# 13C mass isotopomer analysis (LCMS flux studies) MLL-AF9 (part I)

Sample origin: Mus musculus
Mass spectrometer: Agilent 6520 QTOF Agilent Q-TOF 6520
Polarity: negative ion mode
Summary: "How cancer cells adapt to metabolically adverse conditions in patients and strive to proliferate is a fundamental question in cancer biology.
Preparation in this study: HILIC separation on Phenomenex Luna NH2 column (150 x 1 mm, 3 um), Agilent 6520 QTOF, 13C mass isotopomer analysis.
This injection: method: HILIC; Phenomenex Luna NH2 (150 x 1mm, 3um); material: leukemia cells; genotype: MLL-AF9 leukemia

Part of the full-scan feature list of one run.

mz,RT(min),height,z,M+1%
334.082,3.78,2.1e3,-,-
345.105,3.78,1.8e3,-,-
780.524,3.80,3.6e3,1,52
445.131,3.80,2.0e3,-,-
680.602,3.80,1.3e3,-,-
806.547,3.82,3.2e3,1,61
815.527,3.83,2.3e3,-,-
284.089,3.85,1.9e3,-,-
715.500,3.85,1.6e3,-,-
707.634,3.85,1.4e3,-,-
215.162,3.85,1.3e3,-,-
722.504,3.87,2.3e3,-,-
816.527,3.88,2.0e3,1,57
329.150,3.88,1.9e3,-,-
864.543,3.88,1.9e3,1,69
893.541,3.88,1.4e3,1,58
268.165,3.88,1.3e3,-,-
119.035,3.90,5.0e3,-,-
185.153,3.90,4.5e3,1,15
805.988,3.90,4.3e3,-,-
814.529,3.90,4.0e3,-,-
901.543,3.90,3.3e3,-,-
284.092,3.92,1.6e3,-,-
223.169,3.93,1.8e3,-,-
434.264,3.93,1.6e3,-,-
899.528,3.93,1.4e3,-,-
267.160,3.95,5.7e3,-,-
168.066,3.95,4.0e3,-,-
839.563,3.95,1.7e3,-,-
707.631,3.95,1.6e3,-,-
236.174,3.95,1.3e3,-,-
800.542,3.95,1.3e3,1,54
221.153,3.95,1.3e3,-,-
902.549,3.97,1.8e3,-,-
875.528,3.97,1.6e3,-,-
235.179,3.98,5.2e3,-,-
136.016,3.98,2.8e3,-,-
365.116,3.98,1.5e3,-,-
172.141,3.98,1.4e3,-,-
840.543,4.00,2.5e3,-,-
674.512,4.00,1.7e3,1,54
405.329,4.00,1.4e3,-,-
215.164,4.00,1.3e3,-,-
151.040,4.02,2.6e3,-,-
187.132,4.02,1.9e3,-,-
398.289,4.02,1.8e3,-,-
692.650,4.02,1.7e3,-,-
864.559,4.02,1.4e3,-,-
877.543,4.03,3.0e3,-,-
271.226,4.05,4.8e3,-,-
463.347,4.05,2.8e3,-,-
399.053,4.05,2.5e3,-,-
269.207,4.05,1.6e3,-,-
710.550,4.05,1.5e3,-,-
311.216,4.05,1.5e3,-,-
851.533,4.07,2.2e3,1,57
691.641,4.07,1.7e3,-,-
311.159,4.07,1.4e3,-,-
323.072,4.07,1.2e3,-,-
313.236,4.08,2.5e3,-,-
253.144,4.08,2.3e3,-,-
393.366,4.08,1.9e3,-,-
655.518,4.08,1.3e3,-,-
680.612,4.10,2.2e3,-,-
756.524,4.10,1.9e3,-,-
138.019,4.10,1.9e3,-,-
403.328,4.10,1.6e3,-,-
401.054,4.12,1.2e3,-,-
368.360,4.13,3.8e3,1,19
271.150,4.13,2.0e3,-,-
403.331,4.13,1.7e3,-,-
878.546,4.13,1.6e3,-,-
702.557,4.13,1.5e3,-,-
710.558,4.13,1.4e3,-,-
706.634,4.15,3.5e3,-,-
733.514,4.15,1.8e3,-,-
388.824,4.15,1.5e3,-,-
311.165,4.15,1.4e3,-,-
716.515,4.15,1.3e3,-,-
815.541,4.17,1.6e3,-,-
173.117,4.18,3.1e3,-,-
351.220,4.18,1.4e3,-,-
799.547,4.20,2.9e3,-,-
707.638,4.20,1.9e3,-,-
553.193,4.20,1.7e3,-,-
213.147,4.20,1.7e3,-,-
679.546,4.20,1.2e3,-,-
708.642,4.22,1.5e3,-,-
855.504,4.22,1.3e3,-,-
487.399,4.23,2.2e3,1,43
627.497,4.23,1.8e3,1,49
419.086,4.23,1.3e3,-,-
257.212,4.23,1.3e3,-,-
479.173,4.25,5.8e3,-,-
211.080,4.25,2.4e3,-,-
660.543,4.25,2.3e3,-,-
391.290,4.25,1.5e3,-,-
720.217,4.25,1.5e3,-,-
820.615,4.25,1.3e3,-,-
601.232,4.27,3.7e3,-,-
690.638,4.27,3.1e3,-,-
793.307,4.27,2.4e3,1,62
243.063,4.27,1.8e3,-,-
733.521,4.27,1.5e3,-,-
287.099,4.27,1.4e3,-,-
369.224,4.27,1.3e3,-,-
621.287,4.28,2.7e3,-,-
579.077,4.28,2.2e3,-,-
762.539,4.28,2.2e3,-,-
221.081,4.28,1.5e3,-,-
660.201,4.30,2.5e3,-,-
527.143,4.30,2.1e3,-,-
903.560,4.32,4.1e3,-,-
805.488,4.32,4.0e3,-,-
806.502,4.32,2.1e3,-,-
702.555,4.32,2.0e3,-,-
761.557,4.32,1.9e3,-,-
543.102,4.33,2.0e3,1,35
223.028,4.33,1.6e3,-,-
768.547,4.35,1.9e3,-,-
779.476,4.35,1.8e3,-,-
171.011,4.35,1.4e3,-,-
539.323,4.35,1.4e3,-,-
622.288,4.35,1.3e3,-,-
523.107,4.35,1.3e3,-,-
792.521,4.37,3.2e3,1,54
707.635,4.37,1.7e3,-,-
661.199,4.37,1.4e3,-,-
760.531,4.37,1.4e3,-,-
369.217,4.37,1.4e3,-,-
481.174,4.37,1.3e3,-,-
129.091,4.37,1.3e3,-,-
659.198,4.38,4.2e3,-,-
227.189,4.38,1.4e3,-,-
853.276,4.38,1.4e3,1,78
867.547,4.38,1.3e3,-,-
166.028,4.40,4.0e3,-,-
480.175,4.40,2.5e3,-,-
347.087,4.40,1.4e3,-,-
602.233,4.40,1.4e3,-,-
623.282,4.40,1.4e3,-,-
904.564,4.42,2.3e3,-,-
791.521,4.43,3.5e3,-,-
389.301,4.43,3.3e3,-,-
719.216,4.43,2.5e3,-,-
429.297,4.43,1.7e3,-,-
129.090,4.43,1.4e3,-,-
545.452,4.43,1.3e3,-,-
794.538,4.43,1.3e3,-,-
539.140,4.45,1.9e3,1,52
369.067,4.47,5.4e3,-,-
359.116,4.47,4.2e3,-,-
290.102,4.47,3.4e3,-,-
286.100,4.47,3.0e3,-,-
371.068,4.47,2.6e3,-,-
213.151,4.47,1.7e3,-,-
335.090,4.48,5.1e3,1,17
207.068,4.48,4.1e3,-,-
272.102,4.48,1.9e3,-,-
243.194,4.48,1.8e3,-,-
275.057,4.48,1.8e3,-,-
831.504,4.50,2.0e3,-,-
881.523,4.52,4.7e3,1,60
467.154,4.52,4.7e3,1,33
429.300,4.52,1.8e3,-,-
238.087,4.52,1.3e3,-,-
879.560,4.53,3.9e3,1,58
171.058,4.53,1.4e3,-,-
673.484,4.53,1.4e3,-,-
117.034,4.55,1.2e3,-,-
701.550,4.57,1.8e3,-,-
907.537,4.58,3.0e3,1,53
327.029,4.58,1.9e3,-,-
776.542,4.58,1.6e3,-,-
213.148,4.58,1.4e3,-,-
167.107,4.58,1.3e3,-,-
74.007,4.60,2.7e3,-,-
760.543,4.60,1.6e3,-,-
360.120,4.60,1.6e3,-,-
287.098,4.60,1.4e3,-,-
227.198,4.60,1.4e3,-,-
492.342,4.62,2.8e3,-,-
129.055,4.62,2.1e3,-,-
159.102,4.62,1.9e3,-,-
243.184,4.62,1.8e3,-,-
493.339,4.62,1.7e3,-,-
211.094,4.63,4.1e3,-,-
277.154,4.65,1.8e3,-,-
201.113,4.65,1.5e3,-,-
544.449,4.67,3.6e3,1,39
905.570,4.67,1.7e3,-,-
408.158,4.68,2.1e3,-,-
147.044,4.70,3.2e3,-,-
389.304,4.70,2.6e3,1,23
130.079,4.70,2.5e3,-,-
408.157,4.72,1.4e3,-,-
281.248,4.72,1.4e3,-,-
716.521,4.72,1.2e3,-,-
842.604,4.73,1.4e3,-,-
329.195,4.75,1.4e3,-,-
171.101,4.80,2.1e3,-,-
275.057,4.80,1.5e3,-,-
502.101,4.80,1.4e3,-,-
345.101,4.82,2.7e3,-,-
501.415,4.82,2.6e3,1,37
621.298,4.82,1.9e3,-,-
825.562,4.82,1.7e3,-,-
293.174,4.82,1.6e3,-,-
817.536,4.85,2.3e3,-,-
981.019,4.85,1.6e3,-,-
129.090,4.87,2.4e3,-,-
818.535,4.87,2.1e3,-,-
204.085,4.87,1.5e3,-,-
145.086,4.88,4.7e3,-,-
814.553,4.88,2.0e3,-,-
168.101,4.88,1.3e3,-,-
445.129,4.90,1.5e3,-,-
619.287,4.92,6.0e3,-,-
753.551,4.92,2.8e3,-,-
868.543,4.92,1.2e3,-,-
571.467,4.93,1.5e3,-,-
275.054,4.93,1.5e3,-,-
816.534,4.95,4.5e3,-,-
546.128,4.95,2.6e3,1,44
546.452,4.97,1.8e3,-,-
842.536,4.98,1.5e3,-,-
657.278,4.98,1.3e3,-,-
468.153,5.00,2.8e3,-,-
445.134,5.00,1.6e3,-,-
130.062,5.02,2.9e3,-,-
61.988,5.02,2.4e3,-,-
766.523,5.02,1.6e3,-,-
867.545,5.03,1.6e3,-,-
620.291,5.05,2.5e3,-,-
724.506,5.05,1.9e3,-,-
779.529,5.05,1.6e3,-,-
572.465,5.07,1.4e3,-,-
709.610,5.08,2.5e3,1,61
826.566,5.08,1.5e3,1,44
586.339,5.08,1.4e3,-,-
595.287,5.10,2.7e3,-,-
662.226,5.10,2.0e3,-,-
598.306,5.12,4.8e3,-,-
823.578,5.12,2.5e3,-,-
583.323,5.12,2.1e3,-,-
780.534,5.12,1.7e3,-,-
572.292,5.13,2.8e3,-,-
570.465,5.13,2.7e3,-,-
836.541,5.13,2.6e3,-,-
557.308,5.13,1.7e3,-,-
881.540,5.13,1.4e3,-,-
711.620,5.13,1.3e3,1,64
130.066,5.15,2.9e3,-,-
128.034,5.15,1.4e3,-,-
418.112,5.15,1.3e3,-,-
395.093,5.15,1.3e3,-,-
721.501,5.17,5.8e3,1,46
824.569,5.17,3.3e3,-,-
686.475,5.17,3.2e3,-,-
778.531,5.17,2.9e3,-,-
724.501,5.17,1.6e3,-,-
445.128,5.17,1.2e3,-,-
800.546,5.18,2.4e3,-,-
289.058,5.18,1.7e3,-,-
826.561,5.20,1.6e3,-,-
866.557,5.20,1.3e3,-,-
649.298,5.22,2.1e3,-,-
841.545,5.22,1.9e3,-,-
799.531,5.22,1.5e3,-,-
264.056,5.23,5.4e3,-,-
88.040,5.23,2.8e3,-,-
266.054,5.23,2.6e3,-,-
825.572,5.23,1.7e3,-,-
214.065,5.25,2.1e3,-,-
660.542,5.25,2.0e3,-,-
204.983,5.25,1.9e3,-,-
698.566,5.25,1.2e3,-,-
217.028,5.27,5.7e3,-,-
797.522,5.27,3.9e3,-,-
149.986,5.27,2.6e3,-,-
98.006,5.27,2.4e3,-,-
754.543,5.27,1.9e3,-,-
887.602,5.27,1.9e3,-,-
742.535,5.28,2.7e3,-,-
457.169,5.28,1.4e3,-,-
229.083,5.30,1.5e3,-,-
781.507,5.30,1.4e3,-,-
141.016,5.30,1.4e3,-,-
115.074,5.32,4.6e3,-,-
465.156,5.32,4.0e3,-,-
886.584,5.32,3.7e3,-,-
239.074,5.32,2.8e3,-,-
170.077,5.32,1.9e3,-,-
648.468,5.32,1.4e3,-,-
796.533,5.33,1.8e3,-,-
131.071,5.33,1.7e3,-,-
130.084,5.35,1.7e3,-,-
345.090,5.35,1.6e3,-,-
849.651,5.35,1.4e3,-,-
661.520,5.35,1.4e3,-,-
821.554,5.37,1.9e3,-,-
585.336,5.38,4.0e3,1,41
466.164,5.38,1.3e3,-,-
126.020,5.40,1.6e3,-,-
445.135,5.40,1.6e3,-,-
569.272,5.40,1.3e3,-,-
216.037,5.40,1.3e3,-,-
688.549,5.42,4.6e3,-,-
840.546,5.42,3.4e3,-,-
479.368,5.42,3.1e3,1,31
321.082,5.42,1.8e3,-,-
845.545,5.42,1.5e3,-,-
763.586,5.43,6.0e3,-,-
870.558,5.43,5.3e3,-,-
847.640,5.43,2.1e3,1,83
597.476,5.43,2.1e3,-,-
377.084,5.43,1.7e3,-,-
866.559,5.43,1.6e3,-,-
478.373,5.45,2.4e3,-,-
798.522,5.45,1.9e3,-,-
826.559,5.45,1.7e3,-,-
546.463,5.47,3.7e3,-,-
801.562,5.47,3.0e3,-,-
183.013,5.47,1.4e3,-,-
572.475,5.47,1.2e3,1,49
502.100,5.48,1.4e3,-,-
368.246,5.48,1.3e3,-,-
698.578,5.48,1.2e3,-,-
758.540,5.50,1.5e3,-,-
777.552,5.52,2.7e3,-,-
844.552,5.53,3.1e3,-,-
689.554,5.53,2.2e3,-,-
673.481,5.53,1.7e3,-,-
548.462,5.53,1.5e3,1,55
729.555,5.53,1.4e3,-,-
820.603,5.55,1.3e3,-,-
547.466,5.57,1.6e3,-,-
596.474,5.58,3.8e3,-,-
523.106,5.58,1.4e3,-,-
115.072,5.60,4.1e3,-,-
844.627,5.62,1.7e3,-,-
871.545,5.63,3.8e3,-,-
702.546,5.63,2.7e3,-,-
821.541,5.63,2.0e3,-,-
803.565,5.63,1.5e3,-,-
729.560,5.65,1.4e3,-,-
660.538,5.67,2.1e3,-,-
754.558,5.67,1.7e3,-,-
717.436,5.68,6.0e3,-,-
850.604,5.68,1.3e3,-,-
802.560,5.70,3.0e3,-,-
796.533,5.70,1.8e3,-,-
677.547,5.72,1.7e3,-,-
703.543,5.72,1.5e3,-,-
661.531,5.73,2.0e3,-,-
778.549,5.73,1.7e3,-,-
671.618,5.73,1.4e3,-,-
830.286,5.73,1.3e3,-,-
872.548,5.75,2.0e3,-,-
445.130,5.75,1.9e3,-,-
690.514,5.75,1.6e3,-,-
820.580,5.75,1.4e3,-,-
256.234,5.75,1.3e3,-,-
560.464,5.77,1.5e3,-,-
847.645,5.78,2.1e3,-,-
703.539,5.78,1.6e3,-,-
824.566,5.80,2.0e3,1,47
844.626,5.80,1.4e3,-,-
765.549,5.82,3.2e3,-,-
718.437,5.82,2.6e3,-,-
804.554,5.82,1.4e3,1,55
712.492,5.83,2.8e3,1,61
669.603,5.83,2.6e3,-,-
847.541,5.85,2.3e3,-,-
465.162,5.87,4.6e3,1,39
261.054,5.88,1.6e3,-,-
208.065,5.90,5.1e3,-,-
845.565,5.90,2.8e3,-,-
171.137,5.90,2.1e3,-,-
824.572,5.90,2.0e3,-,-
847.635,5.90,1.8e3,-,-
116.048,5.92,2.8e3,-,-
345.094,5.92,1.6e3,-,-
202.106,5.92,1.3e3,-,-
866.575,5.92,1.3e3,-,-
395.092,5.93,1.6e3,-,-
910.553,5.95,4.9e3,-,-
743.520,5.95,3.1e3,-,-
289.057,5.95,1.5e3,-,-
717.520,5.97,3.8e3,-,-
687.562,5.97,3.0e3,-,-
825.479,5.97,1.7e3,-,-
826.562,5.98,1.6e3,-,-
673.485,5.98,1.3e3,-,-
826.499,6.00,2.4e3,-,-
560.462,6.00,1.7e3,-,-
698.577,6.00,1.3e3,-,-
670.615,6.03,3.0e3,-,-
718.527,6.03,1.4e3,-,-
558.464,6.07,3.6e3,1,41
